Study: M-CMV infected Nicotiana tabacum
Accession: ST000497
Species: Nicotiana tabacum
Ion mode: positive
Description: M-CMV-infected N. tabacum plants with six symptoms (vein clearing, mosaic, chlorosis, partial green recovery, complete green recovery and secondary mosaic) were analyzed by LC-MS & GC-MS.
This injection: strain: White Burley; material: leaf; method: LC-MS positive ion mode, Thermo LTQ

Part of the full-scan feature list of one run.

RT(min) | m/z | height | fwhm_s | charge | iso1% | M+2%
0.56 | 350.8 | 2.2e4 | 5 | - | - | -
0.56 | 967.2 | 2.1e4 | 4 | - | - | -
0.56 | 717.8 | 2.0e4 | 4 | - | - | -
0.56 | 472.6 | 2.0e4 | 3 | - | - | -
0.56 | 596.9 | 1.9e4 | 4 | - | - | -
0.56 | 292.6 | 1.9e4 | 3 | - | - | -
0.56 | 634.0 | 1.9e4 | 4 | - | - | -
0.56 | 402.0 | 1.8e4 | 4 | - | - | -
0.56 | 748.3 | 1.8e4 | 5 | - | - | -
0.56 | 603.6 | 1.8e4 | 9 | - | - | -
0.56 | 330.6 | 1.8e4 | 6 | - | - | -
0.56 | 280.9 | 1.8e4 | 5 | - | - | -
0.56 | 876.2 | 1.7e4 | 3 | - | - | -
0.56 | 826.6 | 1.7e4 | 8 | - | - | -
0.56 | 408.6 | 1.6e4 | 5 | - | - | -
0.56 | 505.4 | 1.6e4 | 4 | - | - | -
0.56 | 808.6 | 1.5e4 | 3 | - | - | -
0.56 | 671.2 | 1.5e4 | 4 | - | - | -
0.56 | 469.4 | 1.5e4 | 5 | - | - | -
0.56 | 318.7 | 1.5e4 | 5 | - | - | -
0.56 | 773.9 | 1.4e4 | 2 | - | - | -
0.56 | 792.5 | 1.4e4 | 2 | - | - | -
0.56 | 205.8 | 1.3e4 | 2 | - | - | -
0.56 | 355.0 | 1.3e4 | 4 | - | - | -
0.56 | 789.7 | 1.3e4 | 4 | - | - | -
0.56 | 928.4 | 1.3e4 | 7 | - | - | -
0.56 | 638.5 | 1.2e4 | 5 | - | - | -
0.56 | 306.7 | 1.2e4 | 4 | - | - | -
0.56 | 320.4 | 1.1e4 | 5 | - | - | -
0.56 | 708.6 | 1.1e4 | 4 | - | - | -
0.56 | 351.9 | 1.0e4 | 5 | - | - | -
0.56 | 448.2 | 1.0e4 | 6 | - | - | -
0.56 | 477.8 | 1.0e4 | 4 | - | - | -
0.56 | 272.3 | 1.0e4 | 5 | - | - | -
0.57 | 625.0 | 4.0e4 | 3 | - | - | -
0.57 | 432.2 | 3.3e4 | 2 | - | - | -
0.57 | 575.0 | 3.3e4 | 4 | 1 | 53 | -
0.57 | 775.1 | 3.1e4 | 2 | - | - | -
0.57 | 574.0 | 3.1e4 | 4 | - | - | -
0.57 | 484.2 | 3.0e4 | 2 | - | - | -
